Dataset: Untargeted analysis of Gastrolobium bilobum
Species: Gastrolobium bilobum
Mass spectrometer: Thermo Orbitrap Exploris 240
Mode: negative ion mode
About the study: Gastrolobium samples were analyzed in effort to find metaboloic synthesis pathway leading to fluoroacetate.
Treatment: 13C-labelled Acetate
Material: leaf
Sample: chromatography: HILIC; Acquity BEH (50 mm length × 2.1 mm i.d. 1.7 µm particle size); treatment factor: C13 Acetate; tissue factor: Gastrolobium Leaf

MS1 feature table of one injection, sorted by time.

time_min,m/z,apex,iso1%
0.62,390.870,1.6e5,-
0.62,181.995,5.4e4,-
0.62,325.093,5.4e4,-
0.62,203.937,5.1e4,-
0.62,286.071,2.8e5,10
0.62,507.114,8.2e4,-
0.63,313.090,2.1e5,16
0.63,171.947,1.4e5,-
0.63,501.196,5.5e4,-
0.63,288.068,9.9e4,-
0.63,300.109,5.2e4,-
0.63,339.838,9.0e4,-
0.64,231.081,8.0e4,-
0.64,170.046,5.5e4,-
0.64,431.192,2.3e5,-
0.64,421.164,9.5e4,-
0.65,173.926,3.3e5,-
0.65,102.020,1.1e5,-
0.65,499.180,5.7e4,-
0.65,545.091,6.9e4,-
0.66,215.056,1.5e5,-
0.66,142.929,8.9e4,-
0.66,163.897,5.8e4,-
0.66,295.094,5.4e4,-
0.66,229.901,8.0e4,-
0.66,394.172,7.2e4,-
0.67,222.026,3.3e5,-
0.67,244.007,9.5e4,-
0.67,227.055,5.6e4,-
0.67,241.952,6.1e4,-
0.67,323.020,5.4e4,-
0.67,540.100,5.4e5,27
0.67,273.023,2.1e5,-
0.67,53.012,8.7e4,-
0.67,223.046,6.6e4,-
0.67,319.067,6.4e4,-
0.67,258.955,7.8e4,-
0.67,175.981,7.2e4,-
0.68,542.115,7.3e4,-
0.68,377.182,6.3e4,-
0.68,97.029,1.6e5,-
0.68,160.033,7.2e4,-
0.68,128.960,1.9e5,-
0.68,479.109,1.1e5,-
0.68,213.017,9.3e4,-
0.68,281.063,8.7e4,-
0.68,177.040,7.4e4,-
0.69,68.996,7.8e4,-
0.69,240.036,2.7e5,-
0.69,198.035,8.0e4,-
0.69,118.924,6.7e4,-
0.69,295.115,6.7e4,-
0.69,232.119,5.7e4,-
0.69,314.013,5.3e4,-
0.70,274.055,1.4e5,-
0.70,291.033,1.2e5,-
0.70,297.104,9.9e4,-
0.70,364.088,7.2e4,-
0.70,227.058,5.5e4,-
0.70,196.038,2.4e5,-
0.70,197.963,1.7e5,-
0.71,207.070,1.0e5,-
0.71,170.871,5.8e4,-
0.71,80.975,9.3e4,-
0.71,188.093,5.7e4,-
0.72,385.114,5.4e4,-
0.72,177.903,5.3e4,-
0.72,176.065,1.1e5,-
0.72,287.150,5.5e4,-
0.72,102.957,5.9e4,-
0.73,421.164,8.3e4,-
0.73,448.110,6.5e4,-
0.73,267.953,5.2e4,-
0.73,160.089,1.1e5,-
0.73,299.919,1.1e5,-
0.73,246.060,5.7e4,-
0.74,164.836,9.5e4,-
0.74,68.996,8.5e4,-
0.74,449.186,9.0e4,-
0.74,250.057,8.1e4,-
0.74,160.842,2.4e5,-
0.74,355.104,1.2e5,27
0.74,286.986,9.3e4,-
0.74,167.837,8.1e4,-
0.74,136.863,6.3e4,-
0.75,257.819,2.1e5,-
0.75,259.816,7.6e4,-
0.75,225.017,6.7e4,-
0.75,199.805,5.0e4,-
0.75,418.099,1.7e5,-
0.75,162.839,2.5e5,-
0.75,213.879,1.1e5,-
0.76,194.906,1.2e5,-
0.76,209.043,1.1e5,-
0.76,244.004,1.1e5,-
0.76,181.072,1.1e5,-
0.76,382.078,7.2e4,-
0.76,451.202,6.3e4,-
0.76,169.834,1.2e5,-
0.76,195.811,8.8e4,-
0.76,253.068,7.3e4,-
0.76,255.822,2.1e5,-
0.77,197.808,1.0e5,-
0.77,434.212,6.3e4,-
0.77,215.093,5.7e4,-
0.77,171.832,7.1e4,-
0.77,131.035,6.0e5,-
0.77,173.046,6.8e4,-
0.77,227.058,5.8e4,-
0.79,433.208,2.6e5,-
0.79,296.136,1.1e5,-
0.79,310.116,9.9e4,-
0.79,199.022,8.7e4,-
0.79,216.013,1.4e5,-
0.80,266.090,7.2e4,-
0.80,136.892,6.4e4,-
0.80,387.130,6.2e4,-
0.80,230.960,1.9e5,-
0.80,115.040,1.3e5,-
0.80,249.044,2.8e5,-
0.80,323.062,9.2e4,-
0.80,250.095,6.2e4,-
0.80,348.034,5.7e4,-
0.80,101.941,5.3e4,-
0.81,327.087,8.7e4,-
0.81,363.081,1.1e5,-
0.81,301.093,5.1e4,-
0.81,415.086,1.2e5,-
0.82,180.900,1.1e5,-
0.82,338.073,6.5e4,-
0.82,357.098,3.7e5,24
0.83,134.895,1.7e5,-
0.83,289.166,7.8e4,-
0.84,349.867,5.5e4,-
0.84,231.945,2.0e5,-
0.84,119.947,8.0e4,-
0.84,102.949,7.9e4,-
0.84,129.936,1.7e5,-
0.85,188.933,9.9e4,-
0.85,233.943,1.2e5,-
0.85,345.119,8.9e4,-
0.85,174.926,5.3e4,-
0.86,262.975,1.4e5,-
0.86,388.089,5.5e4,-
0.86,180.053,2.0e5,-
0.86,498.024,7.8e4,-
0.86,88.004,7.1e4,-
0.86,200.020,5.3e4,-
0.86,234.973,6.9e4,-
0.87,231.077,6.5e5,-
0.87,99.009,2.7e5,-
0.87,198.040,1.3e5,-
0.87,320.981,7.1e4,-
0.87,279.978,6.6e4,-
0.87,198.046,4.2e5,-
0.87,129.019,2.9e5,-
0.87,135.044,1.4e5,-
0.87,299.065,9.0e4,-
0.87,287.150,6.9e4,-
0.88,316.055,8.0e4,-
0.88,448.183,7.1e4,-
0.88,192.929,9.5e4,-
0.88,227.057,6.1e4,-
0.89,100.004,5.5e5,-
0.89,235.058,2.8e5,-
0.89,318.940,6.2e4,-
0.89,294.074,6.3e4,-
0.90,100.004,6.2e5,-
0.91,157.014,1.8e5,-
0.91,173.046,7.7e4,-
0.91,75.009,7.4e4,-
0.91,68.996,6.7e4,-
0.91,72.993,2.8e5,-
0.91,381.067,6.5e4,-
0.91,189.932,6.7e4,-
0.91,182.927,5.6e4,-
0.92,232.081,9.8e4,-
0.92,150.056,7.8e4,-
0.92,240.036,4.3e5,-
0.92,291.033,1.6e5,-
0.92,215.014,9.1e4,-
0.92,274.020,5.6e4,-
0.93,99.009,3.8e5,-
0.93,177.040,2.8e5,-
0.93,213.017,2.6e5,-
0.93,137.036,1.2e5,-
0.93,159.030,5.7e4,-
0.93,223.046,1.8e5,-
0.93,415.086,1.5e5,30
0.93,337.069,4.2e5,-
0.93,129.020,4.1e5,-
0.93,99.009,5.1e5,-
0.93,119.947,6.6e4,-
0.93,433.208,1.5e5,-
0.94,450.198,1.8e5,32
0.94,339.067,1.6e5,25
0.94,319.082,1.1e5,-
0.94,157.051,1.6e5,-
0.94,338.073,7.3e4,-
0.95,126.905,5.8e4,-
0.95,111.009,3.5e5,-
0.95,349.078,1.5e5,-
0.96,172.025,9.2e4,-
0.96,281.051,1.2e5,-
0.96,253.031,1.2e5,-
0.96,315.885,5.6e4,-
0.96,227.059,6.0e4,-
0.97,173.082,1.5e5,-
0.97,226.012,7.6e4,-
0.97,190.054,5.3e4,-
0.97,118.993,1.3e5,-
0.97,340.921,9.1e4,-
0.97,293.035,1.1e5,-
0.98,280.916,8.5e4,-
0.98,227.055,1.0e5,-
0.98,80.002,6.2e4,-
0.98,63.504,5.3e4,-
0.98,253.993,7.3e4,-
0.98,273.942,8.2e4,-
0.98,230.968,5.4e4,-
0.99,183.987,7.5e4,-
0.99,337.078,6.5e4,-
0.99,191.056,5.6e4,-
0.99,405.006,1.1e5,-
0.99,219.107,2.7e5,-
0.99,437.214,8.5e4,-
0.99,204.085,7.3e4,-
0.99,56.749,6.2e4,-
0.99,281.099,3.3e5,-
0.99,318.029,1.7e5,-
0.99,234.832,8.0e4,-
0.99,160.061,6.5e4,-
0.99,273.961,6.3e4,-
1.00,120.032,2.5e5,-
1.00,303.081,1.6e5,-
1.00,254.080,6.7e4,-
1.00,78.918,8.2e4,-
1.00,383.081,7.5e4,-
1.00,288.950,7.3e4,-
1.00,345.963,1.1e5,-
1.00,399.935,6.4e4,-
1.00,446.039,1.2e5,-
1.00,307.935,1.1e5,-
1.01,414.102,1.4e5,-
1.01,227.058,1.7e5,-
1.01,93.021,1.5e5,-
1.01,68.002,1.5e5,-
1.01,554.997,1.2e5,-
1.01,93.008,5.3e5,-
1.01,286.091,1.7e5,-
1.01,63.504,8.8e4,-
1.01,191.014,8.4e4,-
1.01,56.749,8.1e4,-
1.01,334.078,7.8e4,-
1.01,199.960,7.6e4,-
1.02,352.089,9.1e4,-
1.02,113.991,8.5e4,-
1.02,254.001,2.6e5,-
1.02,117.019,1.0e5,-
1.02,231.939,9.2e4,-
1.02,226.985,2.4e5,-
1.02,78.919,1.9e5,-
1.02,308.956,1.8e5,-
1.02,337.019,1.2e5,-
1.03,71.014,4.1e5,-
1.03,381.031,1.5e5,-
1.03,63.504,1.0e5,-
1.03,259.007,2.5e5,-
1.03,418.956,1.5e5,-
1.03,318.980,8.1e4,-
1.03,182.970,3.1e5,-
1.03,405.094,2.5e5,-
1.03,365.073,2.0e5,-
1.03,257.987,1.5e5,-
1.03,156.975,1.1e5,-
1.03,102.020,1.1e5,-
1.03,256.971,3.8e5,-
1.03,224.763,2.3e5,-
1.03,324.958,1.4e5,-
1.03,231.924,9.9e4,-
1.03,332.949,8.2e4,-
1.03,173.046,7.0e4,-
1.04,447.959,4.9e5,-
1.04,274.948,3.0e5,-
1.04,308.984,2.1e5,-
1.04,425.003,1.6e5,-
1.04,60.993,1.0e5,-
1.04,212.979,7.4e4,-
1.04,410.021,2.4e5,-
1.04,230.998,2.8e5,-
1.04,180.813,2.0e5,-
1.04,117.019,1.7e5,-
1.04,80.916,1.1e5,-
1.04,335.942,7.9e4,-
1.05,166.996,4.3e5,-
1.05,222.765,3.4e5,-
1.05,401.948,1.4e5,-
1.05,325.185,1.4e5,-
1.05,331.948,5.0e5,-
1.05,80.917,3.2e5,-
1.05,435.958,2.6e5,-
1.05,238.009,1.7e5,-
1.05,189.004,1.6e5,-
1.05,220.767,1.5e5,-
1.05,272.026,2.8e5,-
1.05,503.196,1.6e5,-
1.05,59.013,1.2e5,-
1.05,409.070,9.6e4,-
1.05,163.025,8.6e4,-
1.05,178.815,4.7e5,-
1.05,176.817,3.0e5,-
1.05,367.088,2.4e5,-
1.05,517.211,1.5e5,-
1.05,63.504,1.2e5,-
1.05,250.003,2.5e5,-
1.05,174.017,2.3e5,-
1.05,430.987,1.5e5,-
1.05,669.131,1.5e5,-
1.05,369.007,1.2e5,-
1.06,78.919,2.4e5,-
1.06,245.007,1.2e5,-
1.06,100.012,4.8e5,-
1.06,239.030,2.5e5,-
1.06,197.007,1.4e5,-
1.06,478.107,1.2e5,-
1.06,337.019,1.1e5,-
1.06,309.046,3.7e5,-
1.06,83.014,3.3e5,-
1.06,415.013,2.3e5,-
1.06,353.109,1.6e5,-
1.06,386.073,2.7e5,-
1.06,321.046,1.0e5,-
1.07,147.030,4.0e5,-
1.07,73.029,2.9e5,-
1.07,348.015,1.2e5,-
1.07,280.031,1.9e5,-
1.07,102.020,1.1e5,-
1.07,477.104,4.0e5,-
1.07,150.056,1.0e5,-
1.07,66.010,9.6e4,-
1.08,336.999,2.8e5,-
1.08,339.105,1.5e5,-
1.08,337.078,9.5e4,-
1.08,348.043,8.6e4,-
1.08,174.008,7.7e4,-
1.08,382.063,3.1e5,-
1.08,101.024,2.7e5,-
1.08,313.099,2.3e5,-
1.08,364.052,6.4e5,-
1.08,317.112,5.4e5,-
1.08,275.041,1.6e5,-
1.08,357.005,4.3e5,-
1.08,112.012,2.2e5,-
1.08,113.991,1.1e5,-
1.08,60.993,8.4e4,-
1.09,115.004,1.6e5,-
1.09,375.016,1.5e5,-
1.09,124.988,9.6e4,-
1.09,127.004,8.3e4,-
1.09,111.011,7.4e4,-
1.09,131.024,5.8e4,-
1.09,249.025,5.9e4,-
1.09,322.114,2.9e5,-
1.09,91.007,3.4e5,-
1.09,236.041,2.3e5,-
1.09,177.040,1.1e5,-
1.10,190.036,4.2e5,9
1.10,144.002,3.4e5,-
1.10,195.101,9.0e4,-
1.10,278.125,7.4e4,-
1.10,343.209,6.8e4,-
1.10,492.314,1.4e5,-
1.10,134.047,6.6e4,-
1.10,620.325,6.4e4,-
1.10,146.035,5.4e4,-
1.10,190.842,6.7e4,-
1.11,228.987,5.0e4,-
1.11,87.009,7.2e4,-
1.11,163.025,1.4e5,-
1.11,184.075,9.1e4,-
1.12,211.094,1.5e5,-
1.12,223.046,9.8e4,-
1.12,296.981,1.1e5,-
1.12,82.972,5.4e4,-
1.12,200.068,1.9e5,-
1.12,294.028,1.0e5,-
1.12,204.085,8.1e4,-
1.12,161.082,5.7e4,-
1.12,267.036,5.5e4,-
1.13,263.041,2.6e5,-
1.13,433.208,1.5e5,25
1.13,335.098,7.8e4,-
1.13,319.067,7.6e4,-
1.13,307.067,7.3e4,-
1.13,281.051,3.4e5,12
1.13,128.960,1.6e5,-
1.13,91.009,1.2e5,-
1.13,304.029,8.5e4,-
1.13,100.004,7.6e4,-
1.13,259.007,7.3e4,-
